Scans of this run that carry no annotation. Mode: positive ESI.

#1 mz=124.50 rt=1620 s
58.066 | 83 / 59.072 | 31 / 65.039 | 23 / 67.044 | 22
72.080 | 20 / 80.051 | 48 / 81.058 | 26 / 107.062 | 27
108.072 | 37 / 109.076 | 37 / 111.091 | 22 / 118.086 | 100
121.097 | 27 / 122.089 | 56

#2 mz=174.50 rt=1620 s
55.054 | 28 / 105.069 | 41 / 121.077 | 44 / 133.069 | 34
135.045 | 33 / 135.093 | 100 / 136.095 | 28 / 149.023 | 30
153.101 | 26 / 158.154 | 70 / 159.095 | 26 / 161.103 | 47
162.122 | 54 / 163.122 | 30

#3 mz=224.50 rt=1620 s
67.055 | 37 / 79.055 | 24 / 81.070 | 40 / 91.055 | 26
93.070 | 39 / 95.087 | 34 / 121.101 | 26 / 149.024 | 48
163.150 | 37 / 189.165 | 46 / 205.160 | 100 / 207.175 | 45
219.175 | 32 / 220.180 | 38

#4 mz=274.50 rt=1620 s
67.055 | 34 / 69.071 | 28 / 81.071 | 50 / 83.086 | 25
95.087 | 49 / 97.102 | 22 / 109.102 | 26 / 121.102 | 20
123.117 | 27 / 133.102 | 25 / 135.117 | 20 / 149.024 | 100
245.228 | 49 / 263.238 | 53

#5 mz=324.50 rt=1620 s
57.069 | 17 / 69.069 | 20 / 81.069 | 22 / 95.085 | 21
111.115 | 15 / 112.895 | 17 / 133.101 | 21 / 155.110 | 15
245.229 | 33 / 263.237 | 56 / 279.230 | 41 / 281.247 | 100
282.253 | 45 / 299.257 | 18

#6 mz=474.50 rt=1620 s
199.169 | 45 / 341.019 | 81 / 415.357 | 83 / 419.361 | 49
429.097 | 52 / 433.369 | 100 / 441.376 | 54 / 443.389 | 78
445.125 | 94 / 459.387 | 84 / 461.400 | 81 / 463.378 | 65
465.359 | 41 / 469.393 | 69

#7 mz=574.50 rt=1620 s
279.235 | 37 / 281.250 | 28 / 533.461 | 26 / 550.633 | 49
551.635 | 21 / 557.459 | 55 / 558.465 | 21 / 559.473 | 100
560.479 | 50 / 561.487 | 80 / 562.493 | 43 / 563.428 | 60
564.432 | 22 / 569.431 | 20

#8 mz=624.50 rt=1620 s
281.250 | 19 / 339.252 | 14 / 577.486 | 16 / 605.424 | 17
607.438 | 27 / 609.451 | 23 / 613.428 | 30 / 615.447 | 51
616.453 | 23 / 617.473 | 90 / 618.479 | 42 / 619.490 | 100
620.497 | 51 / 621.498 | 16

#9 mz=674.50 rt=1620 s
59.061 | 51 / 651.470 | 52 / 653.407 | 54 / 653.550 | 33
654.549 | 32 / 655.431 | 80 / 655.561 | 48 / 656.436 | 38
656.563 | 36 / 657.447 | 100 / 658.450 | 44 / 659.456 | 29
663.463 | 34 / 671.409 | 53

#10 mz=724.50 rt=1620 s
184.074 | 100 / 671.408 | 28 / 673.415 | 45 / 677.398 | 20
693.386 | 21 / 701.566 | 96 / 702.563 | 51 / 703.580 | 53
704.578 | 39 / 705.556 | 21 / 709.361 | 32 / 709.495 | 23
711.380 | 50 / 713.362 | 25

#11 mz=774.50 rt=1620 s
751.322 | 37 / 751.623 | 100 / 752.627 | 68 / 753.344 | 30
753.606 | 23 / 755.360 | 28 / 755.547 | 21 / 757.359 | 29
759.566 | 22 / 760.578 | 26 / 766.680 | 21 / 767.310 | 21
769.324 | 24 / 771.323 | 22

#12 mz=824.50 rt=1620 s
575.500 | 79 / 801.598 | 93 / 803.568 | 100 / 804.597 | 74
805.582 | 84 / 809.287 | 51 / 809.551 | 48 / 811.299 | 67
811.557 | 77 / 814.576 | 67 / 815.593 | 83 / 816.581 | 90
817.596 | 67 / 818.595 | 64

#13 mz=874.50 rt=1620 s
520.508 | 35 / 575.503 | 48 / 599.505 | 46 / 601.523 | 56
603.532 | 80 / 604.536 | 37 / 627.539 | 100 / 628.539 | 45
857.531 | 50 / 860.605 | 46 / 861.569 | 41 / 862.620 | 36
863.608 | 56 / 874.499 | 38

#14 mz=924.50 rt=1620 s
627.537 | 100 / 628.539 | 58 / 629.543 | 28 / 651.532 | 18
887.562 | 26 / 888.570 | 17 / 900.586 | 26 / 901.540 | 61
903.541 | 24 / 904.577 | 34 / 909.547 | 77 / 910.554 | 46
911.568 | 47 / 921.495 | 19

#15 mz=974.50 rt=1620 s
950.546 | 30 / 951.537 | 39 / 952.507 | 48 / 957.124 | 30
957.655 | 42 / 958.554 | 33 / 959.707 | 28 / 960.184 | 43
963.479 | 100 / 964.459 | 49 / 965.164 | 29 / 965.484 | 69
968.616 | 35 / 969.098 | 36

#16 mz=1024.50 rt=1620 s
1003.191 | 46 / 1003.607 | 46 / 1004.657 | 100 / 1005.661 | 69
1006.159 | 49 / 1006.672 | 97 / 1006.794 | 51 / 1007.663 | 66
1008.663 | 50 / 1011.134 | 45 / 1017.084 | 45 / 1018.632 | 53
1019.123 | 47 / 1022.666 | 84

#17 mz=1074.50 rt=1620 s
1011.597 | 14 / 1057.658 | 9 / 1059.118 | 9 / 1059.446 | 10
1060.622 | 11 / 1061.082 | 9 / 1062.658 | 18 / 1063.662 | 16
1064.679 | 10 / 1067.095 | 9 / 1067.638 | 100 / 1068.643 | 64
1069.650 | 34 / 1070.656 | 9

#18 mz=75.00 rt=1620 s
58.064 | 6 / 59.060 | 100 / 60.054 | 12 / 69.044 | 62
70.065 | 13 / 72.080 | 7 / 73.069 | 4

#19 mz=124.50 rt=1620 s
58.066 | 61 / 59.073 | 23 / 65.039 | 7 / 72.082 | 9
73.066 | 5 / 80.051 | 7 / 94.066 | 4 / 100.113 | 6
108.071 | 5 / 109.077 | 6 / 111.092 | 5 / 118.088 | 100
119.090 | 6 / 122.094 | 12

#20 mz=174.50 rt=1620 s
58.064 | 23 / 107.050 | 41 / 118.087 | 90 / 123.094 | 22
133.071 | 23 / 134.099 | 27 / 135.045 | 100 / 135.094 | 51
149.023 | 44 / 156.045 | 23 / 158.157 | 25 / 162.113 | 65
163.125 | 26 / 164.121 | 24

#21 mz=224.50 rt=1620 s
67.055 | 21 / 79.055 | 20 / 91.054 | 33 / 93.070 | 47
95.086 | 22 / 119.050 | 27 / 121.065 | 24 / 145.102 | 20
149.023 | 65 / 159.066 | 25 / 165.057 | 67 / 205.160 | 100
220.183 | 31 / 222.114 | 49

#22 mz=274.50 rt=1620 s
57.070 | 5 / 67.055 | 7 / 69.070 | 5 / 81.070 | 9
83.086 | 5 / 95.086 | 8 / 133.102 | 5 / 135.117 | 5
149.024 | 100 / 150.027 | 9 / 205.085 | 6 / 245.228 | 13
251.201 | 6 / 263.237 | 15

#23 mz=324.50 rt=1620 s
81.070 | 18 / 95.085 | 21 / 112.894 | 56 / 114.893 | 26
133.096 | 21 / 199.170 | 17 / 245.227 | 19 / 263.237 | 40
279.230 | 32 / 281.247 | 100 / 282.250 | 33 / 293.206 | 16
299.253 | 34 / 305.151 | 16

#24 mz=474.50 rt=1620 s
112.896 | 30 / 341.016 | 80 / 342.014 | 34 / 415.353 | 42
417.374 | 38 / 429.088 | 62 / 431.379 | 39 / 433.371 | 57
443.388 | 35 / 445.120 | 100 / 446.125 | 37 / 459.383 | 45
461.393 | 39 / 469.387 | 34

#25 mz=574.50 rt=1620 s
279.234 | 38 / 281.249 | 30 / 533.458 | 27 / 550.631 | 46
551.635 | 20 / 557.460 | 42 / 558.466 | 21 / 559.474 | 100
560.478 | 45 / 561.490 | 81 / 562.495 | 34 / 563.434 | 36
569.437 | 39 / 570.441 | 20

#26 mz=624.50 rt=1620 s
281.250 | 36 / 417.373 | 35 / 577.484 | 35 / 601.508 | 31
603.537 | 30 / 607.439 | 33 / 609.449 | 34 / 610.439 | 33
613.432 | 29 / 615.446 | 53 / 617.472 | 88 / 618.477 | 36
619.491 | 100 / 620.496 | 40

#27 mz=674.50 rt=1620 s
184.072 | 100 / 651.423 | 22 / 651.531 | 19 / 652.539 | 14
653.412 | 26 / 653.532 | 15 / 655.424 | 45 / 656.423 | 16
657.443 | 43 / 658.444 | 24 / 659.437 | 18 / 663.450 | 24
669.326 | 19 / 671.401 | 30

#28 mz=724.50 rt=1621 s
184.072 | 100 / 185.077 | 11 / 680.436 | 10 / 682.457 | 5
701.556 | 92 / 702.561 | 45 / 703.569 | 62 / 704.579 | 26
705.573 | 13 / 706.534 | 6 / 709.517 | 5 / 711.504 | 5
715.570 | 5 / 719.559 | 9

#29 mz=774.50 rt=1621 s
184.073 | 50 / 751.341 | 36 / 751.579 | 91 / 752.596 | 42
753.567 | 42 / 758.580 | 39 / 759.240 | 42 / 759.579 | 49
761.404 | 34 / 761.587 | 100 / 762.590 | 56 / 765.531 | 61
766.526 | 41 / 767.543 | 71

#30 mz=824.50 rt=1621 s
184.074 | 51 / 575.500 | 87 / 800.583 | 52 / 801.594 | 47
804.596 | 61 / 805.612 | 37 / 810.592 | 51 / 812.553 | 39
813.639 | 39 / 814.559 | 54 / 815.570 | 42 / 816.579 | 100
817.581 | 84 / 819.598 | 37

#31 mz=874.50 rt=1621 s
575.504 | 78 / 576.512 | 33 / 577.522 | 31 / 599.506 | 76
600.508 | 38 / 601.522 | 58 / 603.536 | 100 / 604.540 | 46
627.542 | 71 / 628.533 | 33 / 857.529 | 32 / 859.553 | 30
862.614 | 48 / 863.603 | 34

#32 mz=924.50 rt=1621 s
625.519 | 12 / 627.537 | 100 / 628.539 | 50 / 629.549 | 35
651.532 | 16 / 887.562 | 25 / 888.582 | 12 / 901.537 | 18
902.564 | 11 / 904.584 | 24 / 905.582 | 18 / 909.545 | 36
910.547 | 29 / 911.552 | 17

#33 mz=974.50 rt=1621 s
950.582 | 70 / 951.199 | 36 / 951.537 | 66 / 952.714 | 62
953.558 | 43 / 954.522 | 39 / 958.527 | 69 / 961.538 | 36
963.492 | 100 / 964.484 | 78 / 967.441 | 43 / 969.529 | 38
971.426 | 43 / 972.379 | 38

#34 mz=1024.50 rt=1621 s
518.500 | 42 / 1001.573 | 63 / 1004.452 | 40 / 1004.649 | 79
1005.638 | 92 / 1006.680 | 100 / 1006.801 | 42 / 1007.468 | 54
1007.661 | 69 / 1008.697 | 61 / 1009.620 | 39 / 1019.621 | 45
1020.627 | 58 / 1022.672 | 82

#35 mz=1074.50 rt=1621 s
1050.151 | 12 / 1051.700 | 15 / 1053.220 | 14 / 1055.631 | 20
1058.426 | 13 / 1061.632 | 15 / 1062.656 | 16 / 1063.637 | 17
1067.640 | 100 / 1068.190 | 19 / 1068.646 | 80 / 1069.229 | 13
1069.635 | 26 / 1070.644 | 18

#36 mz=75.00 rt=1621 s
57.059 | 6 / 58.064 | 5 / 59.060 | 100 / 60.045 | 4
69.044 | 50 / 70.048 | 5 / 70.065 | 9

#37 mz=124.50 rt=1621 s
58.066 | 41 / 59.073 | 14 / 65.038 | 4 / 72.081 | 5
80.051 | 5 / 100.114 | 5 / 109.076 | 5 / 111.093 | 5
118.087 | 100 / 119.091 | 10 / 121.100 | 6 / 122.099 | 6

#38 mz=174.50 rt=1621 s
58.065 | 23 / 107.048 | 48 / 118.086 | 56 / 121.077 | 16
134.095 | 21 / 135.044 | 100 / 135.096 | 31 / 149.024 | 23
156.041 | 32 / 158.153 | 24 / 161.098 | 15 / 162.114 | 83
163.124 | 25 / 170.097 | 16

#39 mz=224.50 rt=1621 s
77.039 | 26 / 79.053 | 25 / 91.053 | 48 / 93.069 | 83
119.048 | 26 / 121.064 | 39 / 149.022 | 50 / 159.065 | 20
165.053 | 100 / 202.179 | 18 / 205.158 | 81 / 207.171 | 19
220.180 | 27 / 222.111 | 41

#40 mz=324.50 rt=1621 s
59.059 | 39 / 112.896 | 100 / 114.893 | 80 / 122.928 | 39
253.124 | 44 / 281.253 | 94 / 282.252 | 38 / 287.155 | 52
297.238 | 48 / 299.263 | 41 / 301.143 | 87 / 309.212 | 64
312.365 | 55 / 317.122 | 85

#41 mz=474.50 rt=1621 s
147.063 | 31 / 221.080 | 37 / 281.048 | 21 / 295.103 | 22
341.014 | 100 / 342.019 | 23 / 343.014 | 20 / 429.084 | 64
433.365 | 30 / 445.118 | 89 / 446.125 | 43 / 447.123 | 40
459.358 | 29 / 462.140 | 21

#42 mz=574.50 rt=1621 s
279.234 | 26 / 533.451 | 19 / 550.631 | 100 / 551.468 | 21
551.632 | 44 / 557.454 | 40 / 559.473 | 87 / 560.479 | 39
561.490 | 67 / 562.490 | 25 / 563.422 | 41 / 569.435 | 100
570.437 | 41 / 571.433 | 27

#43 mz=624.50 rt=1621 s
355.071 | 29 / 577.482 | 30 / 601.484 | 31 / 607.435 | 28
609.450 | 30 / 610.185 | 41 / 610.440 | 34 / 611.185 | 32
613.426 | 28 / 615.445 | 59 / 617.473 | 82 / 618.478 | 33
619.493 | 100 / 620.496 | 45

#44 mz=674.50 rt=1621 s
184.074 | 100 / 429.093 | 30 / 651.400 | 38 / 651.535 | 33
653.357 | 25 / 653.417 | 29 / 655.443 | 69 / 657.456 | 81
658.447 | 27 / 661.442 | 27 / 663.473 | 30 / 667.367 | 24
669.318 | 32 / 671.404 | 25

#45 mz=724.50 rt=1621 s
184.073 | 100 / 664.467 | 7 / 701.403 | 18 / 701.556 | 85
702.426 | 7 / 702.562 | 42 / 703.401 | 7 / 703.572 | 48
704.583 | 29 / 713.348 | 8 / 714.483 | 7 / 716.513 | 7
717.360 | 13 / 721.513 | 10

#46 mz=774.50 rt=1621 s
751.570 | 68 / 752.588 | 49 / 753.609 | 44 / 756.525 | 71
757.363 | 100 / 758.216 | 91 / 758.413 | 42 / 759.224 | 86
760.230 | 60 / 761.568 | 55 / 765.520 | 51 / 766.528 | 46
767.546 | 43 / 768.562 | 43

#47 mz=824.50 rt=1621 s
184.073 | 58 / 575.508 | 76 / 801.563 | 90 / 802.601 | 71
804.607 | 77 / 806.586 | 63 / 810.584 | 64 / 812.535 | 62
813.624 | 56 / 814.636 | 92 / 816.603 | 100 / 817.631 | 87
818.436 | 64 / 821.468 | 56

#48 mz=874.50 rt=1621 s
575.500 | 78 / 576.508 | 38 / 599.506 | 60 / 600.506 | 30
601.517 | 60 / 602.523 | 35 / 603.534 | 100 / 604.533 | 41
627.530 | 45 / 857.515 | 44 / 859.532 | 35 / 860.567 | 34
861.546 | 32 / 863.578 | 31

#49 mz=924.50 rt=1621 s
627.535 | 100 / 628.534 | 49 / 629.548 | 25 / 887.561 | 20
901.543 | 15 / 904.533 | 11 / 904.585 | 14 / 906.573 | 12
909.550 | 34 / 910.532 | 20 / 911.565 | 15 / 912.553 | 16
913.560 | 11 / 916.033 | 11

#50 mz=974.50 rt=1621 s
952.554 | 93 / 955.590 | 95 / 956.287 | 67 / 958.504 | 67
959.557 | 91 / 959.951 | 73 / 960.463 | 60 / 963.492 | 100
964.589 | 87 / 965.502 | 98 / 966.440 | 87 / 966.563 | 67
969.808 | 62 / 974.513 | 60

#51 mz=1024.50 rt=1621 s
1003.608 | 61 / 1004.238 | 100 / 1006.983 | 73 / 1007.604 | 59
1009.562 | 71 / 1013.807 | 96 / 1015.256 | 63 / 1015.583 | 62
1016.666 | 64 / 1019.641 | 85 / 1019.822 | 62 / 1020.618 | 67
1021.613 | 60 / 1022.613 | 60

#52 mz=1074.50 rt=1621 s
1051.491 | 36 / 1052.445 | 26 / 1052.668 | 54 / 1053.616 | 28
1056.310 | 25 / 1059.304 | 33 / 1062.937 | 25 / 1064.641 | 32
1067.640 | 100 / 1068.394 | 26 / 1068.652 | 71 / 1069.671 | 50
1070.292 | 27 / 1072.057 | 24

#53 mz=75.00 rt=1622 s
55.052 | 5 / 58.029 | 6 / 58.064 | 7 / 59.060 | 100
60.045 | 11 / 60.057 | 4 / 60.082 | 5 / 68.044 | 4
69.046 | 63 / 70.066 | 5 / 72.080 | 10

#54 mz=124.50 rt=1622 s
58.066 | 58 / 59.073 | 20 / 65.039 | 8 / 70.066 | 5
72.082 | 6 / 73.066 | 6 / 80.050 | 5 / 108.073 | 5
109.077 | 7 / 118.087 | 100 / 119.089 | 8 / 121.029 | 7
121.098 | 6 / 122.095 | 12

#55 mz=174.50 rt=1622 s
58.065 | 18 / 91.054 | 32 / 103.045 | 17 / 105.070 | 19
107.048 | 41 / 107.073 | 19 / 118.087 | 48 / 135.044 | 100
135.091 | 26 / 149.024 | 35 / 156.044 | 22 / 157.096 | 17
162.114 | 92 / 163.125 | 15

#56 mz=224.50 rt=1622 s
77.040 | 22 / 79.054 | 22 / 91.055 | 38 / 93.070 | 64
119.050 | 31 / 121.065 | 45 / 149.024 | 48 / 159.068 | 13
165.056 | 100 / 166.061 | 16 / 205.159 | 70 / 206.162 | 20
220.184 | 18 / 222.117 | 24

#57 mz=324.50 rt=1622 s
112.898 | 54 / 171.105 | 49 / 173.139 | 37 / 196.873 | 41
197.931 | 55 / 199.168 | 53 / 258.903 | 65 / 279.231 | 38
281.253 | 52 / 285.176 | 67 / 293.199 | 41 / 301.149 | 60
317.116 | 100 / 321.137 | 74

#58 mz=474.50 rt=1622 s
221.083 | 22 / 223.067 | 20 / 341.018 | 100 / 342.016 | 32
343.011 | 29 / 369.123 | 30 / 429.091 | 62 / 430.086 | 38
431.091 | 23 / 445.122 | 80 / 446.123 | 30 / 453.203 | 28
462.151 | 19 / 463.319 | 19

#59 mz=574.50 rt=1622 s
279.232 | 19 / 533.459 | 14 / 550.631 | 91 / 551.634 | 43
553.452 | 14 / 557.460 | 24 / 559.471 | 65 / 560.482 | 26
561.491 | 44 / 562.491 | 18 / 563.427 | 23 / 569.434 | 100
570.438 | 52 / 571.438 | 19

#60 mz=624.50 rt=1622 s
355.065 | 49 / 577.476 | 37 / 601.486 | 28 / 609.447 | 33
610.185 | 68 / 610.428 | 24 / 611.186 | 47 / 612.186 | 38
615.437 | 51 / 616.443 | 28 / 617.470 | 74 / 618.471 | 34
619.487 | 100 / 620.493 | 40

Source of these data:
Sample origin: Homo sapiens
Acquired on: TripleTOF 5600+
Study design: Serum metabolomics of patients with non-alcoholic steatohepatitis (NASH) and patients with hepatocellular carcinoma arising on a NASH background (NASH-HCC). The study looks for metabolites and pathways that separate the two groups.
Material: serum
Method: SWATH positive mode
Clinical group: NASH with hepatocellular carcinoma
Title: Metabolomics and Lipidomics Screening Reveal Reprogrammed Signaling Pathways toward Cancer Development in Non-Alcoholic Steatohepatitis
